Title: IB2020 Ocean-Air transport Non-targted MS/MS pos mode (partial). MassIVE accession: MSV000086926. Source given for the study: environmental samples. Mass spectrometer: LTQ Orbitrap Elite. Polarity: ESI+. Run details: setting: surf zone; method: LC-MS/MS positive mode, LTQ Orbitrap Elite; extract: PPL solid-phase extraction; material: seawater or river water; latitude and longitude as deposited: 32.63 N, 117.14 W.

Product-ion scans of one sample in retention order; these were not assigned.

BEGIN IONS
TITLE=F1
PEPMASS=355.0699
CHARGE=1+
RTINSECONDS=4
91.0568 100
97.9074 4
101.0708 3
114.0732 7
124.8954 3
167.9402 5
178.8986 3
223.0441 5
268.9768 33
285.0084 86
286.9873 21
303.0189 49
312.1041 3
355.0677 78
END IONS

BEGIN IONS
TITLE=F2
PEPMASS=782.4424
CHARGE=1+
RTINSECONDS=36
80.9473 25
82.9444 8
196.8645 25
198.8615 27
254.8229 60
256.8199 100
258.8169 41
312.7812 14
314.7782 33
316.7751 19
372.7367 29
374.7330 26
430.6954 10
432.6913 15
END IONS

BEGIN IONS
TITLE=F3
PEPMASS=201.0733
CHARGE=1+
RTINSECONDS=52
127.0387 1
145.1009 1
173.0592 1
173.0955 2
173.1314 1
177.0684 2
183.0789 1
184.0970 1
201.0735 100
END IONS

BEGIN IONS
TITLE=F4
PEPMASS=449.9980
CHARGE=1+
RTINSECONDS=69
59.0600 20
104.1068 3
188.0704 5
220.0420 6
221.0499 61
247.0556 3
264.0319 8
265.0396 100
388.1102 3
404.1020 3
414.1264 3
432.0923 6
432.1385 8
449.9990 23
END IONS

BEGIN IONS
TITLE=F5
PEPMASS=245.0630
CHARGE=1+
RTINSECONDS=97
171.0804 1
187.0565 2
199.0729 1
199.1118 1
217.0854 1
227.0704 1
227.1442 1
245.0623 100
END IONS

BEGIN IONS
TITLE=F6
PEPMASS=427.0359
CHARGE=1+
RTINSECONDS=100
203.0785 2
212.0544 2
213.0861 3
241.1170 3
244.0809 4
253.1175 3
257.0761 2
269.1123 68
271.1279 26
283.1281 3
285.1071 5
299.1226 10
300.1304 5
427.0346 100
END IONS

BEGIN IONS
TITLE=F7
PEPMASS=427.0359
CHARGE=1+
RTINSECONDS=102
212.0549 2
213.0868 2
239.1024 2
241.1177 3
244.0809 4
253.1178 2
257.0768 2
269.1125 68
271.1281 27
283.1282 2
285.1073 5
299.1227 10
300.1306 5
427.0348 100
END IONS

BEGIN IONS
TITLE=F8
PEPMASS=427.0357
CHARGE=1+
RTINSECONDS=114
212.0542 3
213.0861 3
239.1006 2
241.1168 3
244.0807 4
253.1168 2
257.0758 3
269.1121 72
271.1277 27
283.1273 3
285.1070 5
299.1224 11
300.1301 5
427.0343 100
END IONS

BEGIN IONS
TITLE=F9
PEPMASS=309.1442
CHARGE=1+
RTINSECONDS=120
184.0961 3
210.0775 1
223.1068 2
247.1430 1
249.0896 1
263.1039 3
263.1397 2
265.1169 1
273.1236 2
281.1148 1
291.0987 8
291.1338 18
292.1181 2
309.1451 100
END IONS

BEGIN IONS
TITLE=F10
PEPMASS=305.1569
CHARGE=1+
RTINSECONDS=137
97.0044 7
111.0201 7
191.0826 1
195.0774 9
209.0931 5
259.1050 1
259.1440 5
261.0866 1
263.1031 1
277.1187 1
287.0646 1
287.1007 3
287.1365 2
305.1531 100
END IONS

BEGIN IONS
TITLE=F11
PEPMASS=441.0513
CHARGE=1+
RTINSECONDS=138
226.0703 3
227.1021 3
241.1173 3
258.0963 5
267.1329 3
271.0916 4
283.1278 76
284.1311 4
285.1433 34
297.1430 3
299.1227 7
313.1383 13
314.1460 5
441.0500 100
END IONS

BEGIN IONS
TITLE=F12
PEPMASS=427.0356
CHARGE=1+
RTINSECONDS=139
212.0551 3
213.0863 3
239.1019 2
241.1175 3
244.0807 4
253.1176 2
257.0763 3
269.1124 70
271.1281 27
283.1282 3
285.1072 5
299.1229 13
300.1304 6
427.0348 100
END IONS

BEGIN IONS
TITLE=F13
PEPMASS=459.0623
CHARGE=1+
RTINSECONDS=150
72.0565 12
198.9608 100
201.0863 40
213.0865 5
229.0813 7
231.0967 9
260.0995 47
261.1073 90
269.1127 3
271.1275 2
275.1224 4
331.1490 9
387.0033 4
427.0348 7
END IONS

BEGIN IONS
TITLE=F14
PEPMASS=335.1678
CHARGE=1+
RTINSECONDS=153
185.0258 1
203.0362 1
251.0450 1
273.1234 1
275.1001 1
289.1151 2
291.1324 1
303.0958 1
303.1318 2
307.1328 1
317.1100 5
317.1480 3
318.0956 1
335.1635 100
END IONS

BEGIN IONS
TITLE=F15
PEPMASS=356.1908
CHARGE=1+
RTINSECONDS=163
69.9109 31
103.0383 98
105.0692 44
106.9280 30
127.1177 30
149.9092 30
245.0012 34
265.1268 52
319.1368 31
320.1102 45
320.2315 77
338.1209 69
338.1539 68
338.2423 100
END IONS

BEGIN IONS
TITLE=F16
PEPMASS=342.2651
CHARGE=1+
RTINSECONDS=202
168.1415 1
209.1639 1
210.1668 2
211.1698 2
228.1801 1
229.1801 2
282.1709 1
322.2462 2
324.2531 21
340.2480 1
342.2626 100
END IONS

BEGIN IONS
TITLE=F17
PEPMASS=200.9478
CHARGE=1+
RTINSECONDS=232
172.9526 4
173.0954 1
177.0692 3
195.0802 1
200.9474 100
END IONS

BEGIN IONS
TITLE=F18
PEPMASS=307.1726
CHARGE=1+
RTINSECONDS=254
185.1358 100
186.1392 8
198.0310 2
307.1723 85
END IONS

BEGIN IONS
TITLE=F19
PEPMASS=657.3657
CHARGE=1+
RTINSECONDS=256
657.3640 100
END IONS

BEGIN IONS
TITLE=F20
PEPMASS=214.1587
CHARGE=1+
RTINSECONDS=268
213.0695 22
214.0753 12
214.1196 4
214.1581 100
214.1847 4
END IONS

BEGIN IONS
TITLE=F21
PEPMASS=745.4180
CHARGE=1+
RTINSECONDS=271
745.4152 100
745.5278 3
745.5817 3
END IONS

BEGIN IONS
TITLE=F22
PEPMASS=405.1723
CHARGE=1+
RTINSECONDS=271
405.1711 100
END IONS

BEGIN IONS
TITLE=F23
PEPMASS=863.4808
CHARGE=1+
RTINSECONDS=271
61.9956 3
96.9594 3
115.9611 3
171.1172 3
184.0728 10
194.2241 3
225.9675 5
270.2536 3
494.2433 3
498.9861 4
554.1196 3
640.1415 3
739.3853 3
863.4766 100
END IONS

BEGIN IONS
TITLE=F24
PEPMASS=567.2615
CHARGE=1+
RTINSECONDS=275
72.9873 24
109.0637 34
149.0946 32
151.0740 42
167.0694 26
184.0726 100
227.7930 25
229.0853 25
245.1166 25
322.3775 24
361.1408 24
443.2669 23
483.1418 24
549.1996 47
END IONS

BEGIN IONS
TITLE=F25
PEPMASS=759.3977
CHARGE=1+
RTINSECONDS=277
149.0587 7
184.0733 35
184.0871 8
262.9659 7
266.9071 7
272.7664 8
280.2482 7
333.1304 7
363.1421 8
367.1905 10
471.4030 7
553.4380 7
722.4583 7
759.3984 100
END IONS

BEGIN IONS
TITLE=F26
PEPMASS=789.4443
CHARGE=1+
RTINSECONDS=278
789.4421 100
789.6240 3
END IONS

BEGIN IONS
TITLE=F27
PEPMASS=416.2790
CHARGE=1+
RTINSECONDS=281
138.1276 2
164.1427 2
177.1509 2
190.1585 8
259.1327 2
274.2157 20
335.1471 2
352.1594 2
370.1690 3
370.2736 2
380.2567 5
398.1642 4
398.2679 47
416.2829 100
END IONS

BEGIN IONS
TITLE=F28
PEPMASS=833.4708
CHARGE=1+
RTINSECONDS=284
184.0725 1
833.4675 100
END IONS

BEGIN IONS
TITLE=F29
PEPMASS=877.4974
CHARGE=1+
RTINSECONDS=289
877.4938 100
END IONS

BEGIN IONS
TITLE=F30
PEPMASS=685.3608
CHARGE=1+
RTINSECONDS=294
67.0004 3
68.8801 4
75.9977 3
112.1039 4
178.8097 4
184.0727 20
247.1447 3
309.2981 4
309.7710 4
322.8387 4
420.2369 5
460.2877 3
685.3647 100
END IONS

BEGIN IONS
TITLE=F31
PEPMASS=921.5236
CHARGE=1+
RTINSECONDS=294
800.4439 1
921.5187 100
END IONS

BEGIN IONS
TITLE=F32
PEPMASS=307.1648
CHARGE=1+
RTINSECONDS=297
138.0907 20
140.1063 12
150.0544 39
164.0697 15
173.0954 15
230.1169 16
243.1366 13
244.1321 26
247.1289 15
261.1450 19
262.1430 13
272.1271 90
289.1544 100
290.1377 31
END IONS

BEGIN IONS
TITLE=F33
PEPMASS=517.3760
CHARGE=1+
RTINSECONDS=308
89.0590 100
133.0851 52
135.0790 29
140.1421 31
151.0742 34
161.0954 32
193.0847 36
229.1221 29
241.2018 80
245.1515 27
351.1565 27
455.2047 30
473.2089 39
499.1991 80
END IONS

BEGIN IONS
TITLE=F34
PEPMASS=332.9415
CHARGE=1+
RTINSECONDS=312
222.9802 2
287.1623 2
289.8982 3
301.8983 100
315.1583 3
332.9406 3
END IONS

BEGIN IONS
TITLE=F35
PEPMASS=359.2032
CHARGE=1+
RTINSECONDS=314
164.0678 6
167.0545 10
199.0440 5
238.2154 9
256.2260 60
279.0942 6
282.0813 5
299.1290 5
313.1446 7
313.1810 4
327.0423 9
341.1403 8
341.1774 7
359.2038 100
END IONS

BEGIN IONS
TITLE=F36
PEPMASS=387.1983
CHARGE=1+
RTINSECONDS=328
281.1531 3
295.1349 2
299.1240 2
313.1436 2
323.1635 3
327.1581 3
341.1373 3
341.1737 5
343.1517 2
351.1580 2
369.1331 2
369.1686 5
369.2069 3
387.1949 100
END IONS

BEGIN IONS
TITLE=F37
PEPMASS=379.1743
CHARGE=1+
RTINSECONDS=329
255.1369 6
259.1312 6
273.1470 9
287.1248 7
297.1464 8
301.1421 9
315.1578 15
319.1525 8
333.1683 13
343.1524 9
347.1087 8
347.1473 6
361.1620 24
379.1707 100
END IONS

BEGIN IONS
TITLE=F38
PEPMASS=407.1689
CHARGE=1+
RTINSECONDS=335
81.9780 1
175.0729 4
219.8222 1
255.1203 4
286.0260 5
318.0530 4
325.1177 1
333.2661 2
361.1606 1
363.1740 3
375.1451 3
389.1555 3
389.2821 3
407.1629 100
END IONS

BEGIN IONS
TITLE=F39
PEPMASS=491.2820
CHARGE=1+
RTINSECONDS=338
135.0805 3
145.1010 4
165.0909 4
177.0905 4
184.0739 4
203.1068 4
415.1750 4
419.2281 6
447.1924 4
455.2048 4
459.1641 4
473.1659 6
473.2261 8
491.2818 100
END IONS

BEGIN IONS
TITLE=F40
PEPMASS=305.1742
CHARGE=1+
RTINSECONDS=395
151.0748 61
189.1271 27
207.1370 25
227.1418 26
231.1004 31
231.1362 25
245.1157 37
245.1525 58
259.1302 28
259.1685 48
269.1537 25
277.1405 26
287.1275 27
287.1629 100
END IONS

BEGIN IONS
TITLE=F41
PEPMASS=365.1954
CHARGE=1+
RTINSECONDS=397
245.1156 7
245.1521 7
247.1306 9
273.1468 6
287.1628 9
301.1801 8
305.1371 8
319.1566 8
319.1889 10
329.1733 10
333.1299 10
347.1512 9
347.1843 14
365.1921 100
END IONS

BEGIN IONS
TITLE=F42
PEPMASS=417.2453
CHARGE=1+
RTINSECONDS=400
143.1176 2
311.1626 2
339.1566 2
349.2842 3
353.1721 2
353.2093 2
357.1664 2
371.1865 2
371.2241 2
373.1969 2
381.2062 2
399.1732 4
399.2225 2
417.2409 100
END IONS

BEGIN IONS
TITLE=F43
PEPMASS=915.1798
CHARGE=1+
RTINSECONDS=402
87.0069 3
107.0483 7
127.0383 46
128.0677 3
131.0845 3
145.0487 100
146.0513 7
146.0702 3
161.0941 3
184.0719 9
207.0673 45
209.0618 6
233.8289 3
265.0713 10
END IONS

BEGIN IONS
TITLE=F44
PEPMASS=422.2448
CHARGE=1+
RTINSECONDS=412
354.2417 5
390.2183 100
391.2215 33
422.2449 19
END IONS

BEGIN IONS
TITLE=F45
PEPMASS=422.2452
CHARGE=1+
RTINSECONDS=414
354.2417 4
390.2183 100
391.2214 16
422.2453 20
END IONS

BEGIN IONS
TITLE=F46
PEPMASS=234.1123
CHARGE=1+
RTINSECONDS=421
100.0388 10
135.0800 35
145.0644 5
145.1008 10
147.0799 21
155.0853 7
161.0956 36
173.0955 100
190.0406 14
198.0457 6
214.0406 13
218.0355 4
222.0457 15
234.1133 90
END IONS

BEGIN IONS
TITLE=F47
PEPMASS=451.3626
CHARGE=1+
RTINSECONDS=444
55.0862 81
61.9980 86
64.0818 90
116.9259 100
119.9886 98
133.8841 96
134.0435 97
149.1832 94
154.0369 92
166.1641 94
234.1548 97
240.2213 96
290.9962 97
336.1674 96
END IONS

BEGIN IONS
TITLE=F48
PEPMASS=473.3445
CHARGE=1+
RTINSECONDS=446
81.0697 1
93.0695 1
107.0855 1
109.1008 1
121.1010 1
123.0805 1
157.1009 1
163.1117 1
173.0959 1
243.1006 1
441.1860 1
455.2028 1
455.2447 1
473.3427 100
END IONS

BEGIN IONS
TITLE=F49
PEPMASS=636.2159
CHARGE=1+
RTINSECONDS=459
86.0958 4
104.1064 24
184.0726 100
490.3077 4
508.3255 14
END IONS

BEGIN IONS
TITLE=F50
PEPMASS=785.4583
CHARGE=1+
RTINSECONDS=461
66.0506 5
152.0213 6
230.0641 5
328.1089 6
353.1406 9
449.4812 5
651.9468 7
707.4315 5
708.4206 6
725.4246 15
726.4418 27
764.1138 6
768.4332 11
785.4562 100
END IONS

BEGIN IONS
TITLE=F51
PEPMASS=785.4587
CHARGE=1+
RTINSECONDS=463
86.0960 2
104.1059 2
184.0726 20
576.8410 2
578.3575 4
671.3918 4
689.4128 11
707.4252 33
708.4164 5
725.4340 77
726.4328 12
767.4486 14
768.4283 4
785.4568 100
END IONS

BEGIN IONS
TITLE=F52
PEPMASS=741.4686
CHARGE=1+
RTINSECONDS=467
63.8957 2
260.8799 2
286.2301 2
385.0721 2
456.1036 3
464.5498 2
681.4418 10
723.4406 3
741.4649 100
END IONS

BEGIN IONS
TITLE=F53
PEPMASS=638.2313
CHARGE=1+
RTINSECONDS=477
86.0959 3
104.1064 29
144.1015 2
184.0726 100
236.1483 23
474.3196 2
492.3307 18
510.3405 34
638.2374 2
END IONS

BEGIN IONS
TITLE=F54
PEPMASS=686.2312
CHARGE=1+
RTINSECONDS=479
104.1066 42
131.0074 5
137.8949 4
169.9397 5
184.0726 100
184.9660 5
302.8050 5
443.9501 5
460.3316 4
464.7292 5
END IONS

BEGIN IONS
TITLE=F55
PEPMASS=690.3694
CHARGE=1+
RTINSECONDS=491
66.9422 4
67.0042 5
104.1068 11
124.9990 8
184.0722 100
187.0158 5
213.7947 5
255.7488 5
456.3694 4
597.0294 5
607.2675 5
END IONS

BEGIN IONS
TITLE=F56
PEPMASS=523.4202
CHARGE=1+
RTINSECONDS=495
73.0645 32
153.1853 11
241.2881 9
261.1289 45
269.7099 10
323.0846 28
341.0962 100
385.7543 10
439.3744 11
463.1000 11
474.4392 9
479.2888 11
491.2454 10
506.8030 10
END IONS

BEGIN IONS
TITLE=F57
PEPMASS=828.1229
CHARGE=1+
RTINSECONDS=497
184.0726 6
346.1848 8
373.2073 4
386.2157 5
412.2309 3
466.2783 12
536.3196 100
537.3229 8
538.3352 34
539.3386 3
572.2961 5
664.2319 4
700.2092 3
END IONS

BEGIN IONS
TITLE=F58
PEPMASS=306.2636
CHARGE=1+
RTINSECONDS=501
53.0257 32
55.0023 33
102.0541 68
125.8741 32
160.1195 34
168.9974 36
170.9882 37
175.8385 34
246.1546 61
260.1681 55
268.2984 88
272.0453 35
288.1612 96
288.1939 100
END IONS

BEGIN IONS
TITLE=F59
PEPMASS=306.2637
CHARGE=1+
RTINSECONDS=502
61.8867 24
191.1418 82
203.1042 25
229.1561 42
260.1276 42
260.1995 40
263.1031 23
268.3003 100
273.9866 24
274.1438 52
288.1223 26
288.1616 50
288.1944 62
298.0285 23
END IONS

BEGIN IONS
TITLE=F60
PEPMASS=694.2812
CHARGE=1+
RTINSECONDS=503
86.0958 11
104.1062 4
163.0148 3
184.0724 14
192.1225 2
566.3706 100
566.4753 3
END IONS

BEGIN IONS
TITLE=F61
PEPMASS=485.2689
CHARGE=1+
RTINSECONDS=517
107.9871 5
128.0636 5
132.8718 6
139.0149 20
213.0528 12
285.2411 100
379.3014 5
427.9376 6
END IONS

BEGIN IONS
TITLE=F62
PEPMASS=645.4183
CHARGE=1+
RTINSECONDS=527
104.1068 3
151.0759 2
159.0801 2
184.0730 9
215.0883 2
259.1145 6
303.1402 8
347.1672 2
391.1920 19
421.3069 2
499.3794 10
517.3900 44
585.3871 2
645.4188 100
END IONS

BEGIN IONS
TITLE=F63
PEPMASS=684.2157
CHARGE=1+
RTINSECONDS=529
132.1012 2
184.0724 3
346.1843 6
347.1905 2
386.2154 8
387.2186 2
426.2470 5
520.3242 100
521.3275 51
522.3397 29
523.3429 14
556.3019 4
557.3046 2
684.2163 3
END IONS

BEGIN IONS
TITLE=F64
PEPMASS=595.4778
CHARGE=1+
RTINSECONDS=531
73.0643 6
81.0693 3
133.1005 3
149.0947 4
184.0724 100
185.0763 21
186.1114 4
264.1949 4
282.2041 4
283.2086 3
285.2411 3
286.2445 4
436.2725 4
577.4272 14
END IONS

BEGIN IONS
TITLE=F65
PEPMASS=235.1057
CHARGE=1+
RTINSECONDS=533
111.0533 19
151.0387 50
152.0420 2
235.1057 100
END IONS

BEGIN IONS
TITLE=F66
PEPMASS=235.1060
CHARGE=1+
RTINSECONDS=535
111.0531 17
151.0384 46
152.0416 1
235.1053 100
END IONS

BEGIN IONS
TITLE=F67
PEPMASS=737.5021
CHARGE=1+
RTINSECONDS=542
104.1066 1
132.1020 1
184.0724 4
574.3686 1
610.3408 1
737.4990 100
END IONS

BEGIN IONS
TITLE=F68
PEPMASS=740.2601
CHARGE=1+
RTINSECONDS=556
104.1062 3
132.1014 5
190.1067 4
320.1689 4
400.2312 7
440.2625 6
480.2931 4
574.3715 100
575.3747 48
576.3826 51
577.3883 18
578.3931 7
612.3478 6
740.2574 4
END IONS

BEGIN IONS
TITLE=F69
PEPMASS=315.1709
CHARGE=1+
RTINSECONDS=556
114.9610 4
115.9672 2
153.1021 4
154.1082 51
155.1119 4
170.0853 92
171.0889 7
181.0863 2
186.1646 4
315.1706 100
END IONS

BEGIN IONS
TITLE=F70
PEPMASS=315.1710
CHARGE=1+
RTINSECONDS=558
114.9608 3
115.9671 1
153.1018 3
154.1080 34
170.0851 64
171.0888 2
181.0862 2
186.1643 3
283.1140 1
315.1700 100
END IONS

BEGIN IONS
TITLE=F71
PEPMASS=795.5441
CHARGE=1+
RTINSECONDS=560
104.1061 1
132.1008 1
184.0728 2
795.5411 100
END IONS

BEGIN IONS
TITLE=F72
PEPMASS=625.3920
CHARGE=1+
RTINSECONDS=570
104.1065 1
132.1016 1
184.0728 11
185.0759 2
625.3905 100
END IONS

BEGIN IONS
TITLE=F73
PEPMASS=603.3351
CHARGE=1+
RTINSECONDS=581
95.0848 3
104.1064 6
184.0719 4
285.2421 7
343.0986 6
347.2178 5
375.1234 4
377.1373 4
447.2878 3
469.2754 100
END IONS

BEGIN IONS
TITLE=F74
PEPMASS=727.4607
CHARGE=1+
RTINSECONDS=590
727.4573 100
END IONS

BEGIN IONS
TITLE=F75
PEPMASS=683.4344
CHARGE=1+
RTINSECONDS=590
683.4319 100
END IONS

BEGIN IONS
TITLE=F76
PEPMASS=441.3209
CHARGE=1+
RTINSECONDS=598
71.0851 26
85.1007 22
89.0592 84
121.0643 100
133.0854 73
135.0799 15
147.0800 25
149.0956 29
163.1111 19
165.0905 68
209.1164 17
247.2048 24
291.2310 30
315.1784 10
END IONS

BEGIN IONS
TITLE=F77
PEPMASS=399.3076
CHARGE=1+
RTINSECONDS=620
399.2689 11
399.3075 100
END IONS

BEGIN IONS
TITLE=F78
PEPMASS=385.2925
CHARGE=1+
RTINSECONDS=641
384.1353 5
384.2796 7
384.3188 2
385.1436 100
385.2909 58
END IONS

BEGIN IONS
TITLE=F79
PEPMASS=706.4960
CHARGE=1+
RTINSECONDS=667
71.0835 3
85.0992 2
184.0700 3
327.0771 13
328.0805 8
439.2010 10
453.2166 17
454.2195 13
495.2638 100
551.3264 90
579.3569 9
580.3605 12
607.3879 29
663.4468 3
END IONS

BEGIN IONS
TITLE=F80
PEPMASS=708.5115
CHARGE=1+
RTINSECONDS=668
439.2018 8
495.2641 98
496.2686 3
497.2726 3
551.3261 100
552.3281 3
553.3362 3
607.3885 37
663.4525 5
END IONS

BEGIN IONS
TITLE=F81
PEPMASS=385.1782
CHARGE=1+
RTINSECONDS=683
384.1322 1
384.3248 1
385.1428 12
385.1780 100
385.2906 25
END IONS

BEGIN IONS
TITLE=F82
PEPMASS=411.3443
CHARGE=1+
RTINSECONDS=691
63.9577 4
65.0715 5
71.0804 4
78.0524 4
88.9918 4
95.0845 4
99.8702 4
123.1157 5
187.0353 11
250.8512 4
269.1899 5
280.0931 5
327.7225 5
411.3478 100
END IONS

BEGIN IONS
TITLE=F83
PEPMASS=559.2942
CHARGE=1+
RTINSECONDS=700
559.2922 100
END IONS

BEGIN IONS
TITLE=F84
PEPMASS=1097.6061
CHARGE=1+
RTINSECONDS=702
112.1453 2
140.1095 2
163.8367 3
189.1688 2
262.3255 3
441.7331 2
513.8073 2
559.2920 48
560.2958 100
561.2988 52
1017.0185 2
1079.1029 2
1088.7827 2
1092.8134 2
END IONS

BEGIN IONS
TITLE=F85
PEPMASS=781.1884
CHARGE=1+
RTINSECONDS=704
65.0947 2
69.9022 2
167.8564 2
272.2756 2
456.1935 2
484.9142 2
719.1127 2
738.3384 2
781.1844 100
END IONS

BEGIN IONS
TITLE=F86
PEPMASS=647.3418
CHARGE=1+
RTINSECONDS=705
363.1755 1
407.2509 1
421.2655 1
475.3349 1
517.3780 1
527.3923 3
528.3961 1
567.3730 1
647.3390 100
END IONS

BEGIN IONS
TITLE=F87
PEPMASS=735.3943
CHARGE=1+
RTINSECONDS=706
74.0825 1
120.9325 1
172.9282 1
199.0559 1
236.1488 1
337.1241 1
490.1104 1
498.3712 1
508.3668 1
509.3414 2
543.9515 1
558.4825 1
615.4396 3
735.3889 100
END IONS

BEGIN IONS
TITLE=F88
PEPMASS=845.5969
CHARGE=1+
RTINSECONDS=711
366.1046 1
421.2311 1
457.0334 1
636.1750 1
845.5922 100
END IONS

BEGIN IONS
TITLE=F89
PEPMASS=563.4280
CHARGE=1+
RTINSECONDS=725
311.1452 13
312.1485 1
563.4259 100
END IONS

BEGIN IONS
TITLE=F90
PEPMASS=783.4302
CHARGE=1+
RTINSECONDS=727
270.9846 10
273.1788 8
288.9956 2
329.0261 4
555.2186 100
556.2227 11
783.4262 47
END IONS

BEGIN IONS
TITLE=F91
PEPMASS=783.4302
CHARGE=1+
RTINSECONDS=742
270.9848 11
273.1790 9
329.0259 5
555.2184 100
556.2216 23
557.2202 2
783.4260 49
END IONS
